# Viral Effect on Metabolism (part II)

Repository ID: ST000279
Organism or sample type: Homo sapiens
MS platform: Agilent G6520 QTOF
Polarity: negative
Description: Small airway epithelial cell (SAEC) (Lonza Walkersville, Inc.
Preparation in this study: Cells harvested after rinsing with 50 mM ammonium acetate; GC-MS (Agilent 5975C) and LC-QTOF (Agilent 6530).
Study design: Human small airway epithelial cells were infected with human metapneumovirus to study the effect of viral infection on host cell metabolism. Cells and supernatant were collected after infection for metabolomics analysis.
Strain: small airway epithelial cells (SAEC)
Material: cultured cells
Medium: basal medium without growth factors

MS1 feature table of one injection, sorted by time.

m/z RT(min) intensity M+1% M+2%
548.297 26.92 1.3e3 - -
271.227 26.92 1.2e3 - -
217.102 26.92 1.1e3 - -
574.310 26.92 1.1e3 - -
619.341 26.92 1.1e3 - -
565.324 26.93 2.8e3 - -
347.212 26.93 2.6e3 - -
445.287 26.93 2.3e3 - -
369.102 26.93 1.9e3 - -
1119.909 26.93 1.8e3 146 -
566.315 26.93 1.8e3 - -
497.282 26.93 1.8e3 - -
491.294 26.93 1.6e3 - -
1120.461 26.93 1.2e3 - -
572.293 26.93 1.2e3 - -
545.279 26.93 1.1e3 - -
211.064 26.93 1.1e3 - -
479.295 26.93 1.1e3 - -
430.974 26.95 3.3e3 - -
494.968 26.95 2.7e3 - -
446.275 26.95 1.9e3 - -
538.328 26.95 1.8e3 - -
775.437 26.95 1.7e3 - -
537.331 26.95 1.5e3 - -
488.291 26.95 1.3e3 - -
539.314 26.95 1.3e3 - -
699.428 26.95 1.3e3 - -
594.962 26.97 3.3e3 - -
192.070 26.97 2.5e3 - -
404.233 26.97 1.9e3 - -
278.155 26.97 1.6e3 - -
563.355 26.97 1.5e3 - -
236.177 26.97 1.4e3 - -
665.340 26.97 1.1e3 - -
487.650 26.97 1.1e3 - -
585.336 26.97 1.1e3 - -
523.276 26.97 1.1e3 - -
644.959 26.98 2.6e3 - -
544.965 26.98 2.6e3 - -
480.969 26.98 2.2e3 - -
625.394 26.98 2.1e3 - -
530.967 26.98 2.0e3 - -
199.171 26.98 1.9e3 - -
462.286 26.98 1.8e3 - -
334.145 26.98 1.6e3 - -
194.979 26.98 1.4e3 - -
299.215 26.98 1.4e3 - -
430.252 26.98 1.3e3 - -
590.337 26.98 1.1e3 - -
471.279 26.98 1.1e3 - -
366.229 26.98 1.1e3 - -
414.254 27.00 3.3e3 - -
344.996 27.00 2.5e3 - -
420.265 27.00 1.5e3 - -
773.467 27.00 1.5e3 - -
401.291 27.00 1.4e3 - -
580.964 27.00 1.2e3 - -
428.268 27.00 1.2e3 - -
492.325 27.02 1.6e3 - -
485.272 27.02 1.4e3 - -
603.347 27.02 1.3e3 - -
429.270 27.02 1.3e3 - -
171.103 27.02 1.2e3 - -
225.079 27.03 1.8e3 - -
515.282 27.03 1.4e3 - -
350.112 27.03 1.4e3 - -
397.139 27.03 1.2e3 - -
652.391 27.03 1.1e3 - -
500.658 27.05 2.1e3 52 -
437.267 27.05 1.4e3 - -
478.311 27.05 1.3e3 - -
297.203 27.05 1.3e3 - -
272.034 27.05 1.3e3 - -
627.362 27.05 1.2e3 - -
377.191 27.05 1.1e3 - -
633.383 27.05 1.1e3 - -
297.155 27.07 2.2e3 - -
345.086 27.07 1.7e3 - -
325.189 27.07 1.6e3 - -
444.259 27.07 1.3e3 - -
647.361 27.07 1.1e3 - -
253.218 27.08 1.7e3 - -
261.127 27.08 1.6e3 - -
195.035 27.08 1.6e3 - -
501.166 27.08 1.2e3 - -
303.224 27.08 1.1e3 - -
325.185 27.10 1.9e3 - -
491.300 27.10 1.2e3 - -
623.361 27.10 1.1e3 - -
432.266 27.12 3.1e3 - -
513.286 27.12 1.4e3 - -
566.315 27.12 1.4e3 - -
306.156 27.12 1.2e3 - -
420.260 27.13 1.7e3 - -
178.046 27.13 1.2e3 - -
287.227 27.13 1.1e3 - -
271.079 27.15 2.8e3 - -
286.103 27.15 1.6e3 - -
420.252 27.15 1.4e3 - -
514.295 27.15 1.4e3 - -
617.353 27.15 1.3e3 58 -
574.312 27.15 1.1e3 - -
915.497 27.15 1.1e3 - -
470.255 27.17 2.0e3 - -
211.066 27.17 1.4e3 - -
457.284 27.18 1.6e3 - -
415.272 27.18 1.5e3 - -
471.268 27.18 1.4e3 - -
483.267 27.18 1.4e3 - -
757.430 27.18 1.3e3 - -
650.417 27.18 1.2e3 - -
210.918 27.20 1.9e3 - -
287.045 27.20 1.4e3 - -
515.287 27.20 1.3e3 - -
967.527 27.20 1.3e3 64 -
145.034 27.20 1.2e3 - -
291.102 27.22 2.5e3 - -
262.076 27.22 2.3e3 - -
538.323 27.22 1.4e3 - -
356.993 27.22 1.2e3 - -
268.158 27.22 1.1e3 - -
495.283 27.23 1.1e3 - -
194.982 27.25 1.3e3 - -
217.103 27.25 1.3e3 - -
268.155 27.25 1.3e3 - -
350.110 27.27 1.2e3 - -
397.139 27.27 1.1e3 - -
130.994 27.28 1.5e3 - -
392.240 27.28 1.4e3 - -
501.265 27.28 1.1e3 - -
225.074 27.30 1.8e3 - -
489.297 27.32 1.9e3 - -
383.122 27.32 1.6e3 - -
297.208 27.32 1.1e3 - -
321.199 27.32 1.1e3 - -
132.997 27.33 2.4e3 - -
445.281 27.33 1.6e3 - -
287.223 27.33 1.3e3 - -
195.037 27.35 1.5e3 - -
310.903 27.37 1.6e3 - -
307.017 27.37 1.4e3 - -
234.052 27.38 1.1e3 - -
490.297 27.40 1.3e3 - -
538.330 27.40 1.1e3 - -
489.292 27.42 1.9e3 - -
474.282 27.42 1.6e3 - -
430.972 27.42 1.4e3 - -
388.134 27.42 1.3e3 - -
356.997 27.42 1.3e3 - -
255.026 27.43 2.0e3 - -
365.110 27.48 2.9e3 - -
235.113 27.52 1.1e3 - -
248.051 27.53 1.3e3 - -
325.188 27.53 1.1e3 - -
617.356 27.53 1.1e3 - -
225.078 27.55 2.0e3 - -
268.153 27.57 1.1e3 - -
446.265 27.57 1.1e3 - -
171.103 27.58 1.2e3 - -
501.667 27.58 1.1e3 - -
344.999 27.60 2.2e3 - -
365.233 27.60 2.1e3 - -
210.920 27.60 2.0e3 - -
419.259 27.60 1.4e3 - -
430.249 27.60 1.1e3 - -
450.305 27.62 1.3e3 - -
490.310 27.62 1.2e3 - -
352.089 27.62 1.1e3 - -
286.049 27.63 2.1e3 - -
263.104 27.65 1.5e3 - -
477.316 27.65 1.1e3 - -
191.021 27.67 2.8e3 - -
635.363 27.67 1.2e3 - -
489.296 27.68 1.7e3 - -
445.275 27.70 1.3e3 - -
257.927 27.70 1.1e3 - -
327.017 27.72 1.9e3 - -
418.251 27.72 1.8e3 - -
248.056 27.72 1.4e3 - -
497.281 27.72 1.2e3 - -
318.149 27.73 1.9e3 - -
145.033 27.73 1.1e3 - -
475.298 27.75 1.9e3 - -
297.036 27.75 1.1e3 - -
463.289 27.78 2.0e3 - -
277.056 27.82 1.2e3 - -
419.250 27.82 1.1e3 - -
194.057 27.90 1.2e3 - -
583.339 27.92 1.4e3 - -
460.298 27.92 1.3e3 - -
325.187 27.92 1.2e3 - -
347.086 27.92 1.1e3 - -
475.300 27.93 1.8e3 - -
263.099 27.93 1.2e3 - -
195.035 27.95 1.5e3 - -
430.975 27.95 1.3e3 - -
694.957 27.97 2.3e3 - -
236.175 27.97 1.1e3 - -
489.288 27.98 1.6e3 - -
450.305 27.98 1.2e3 - -
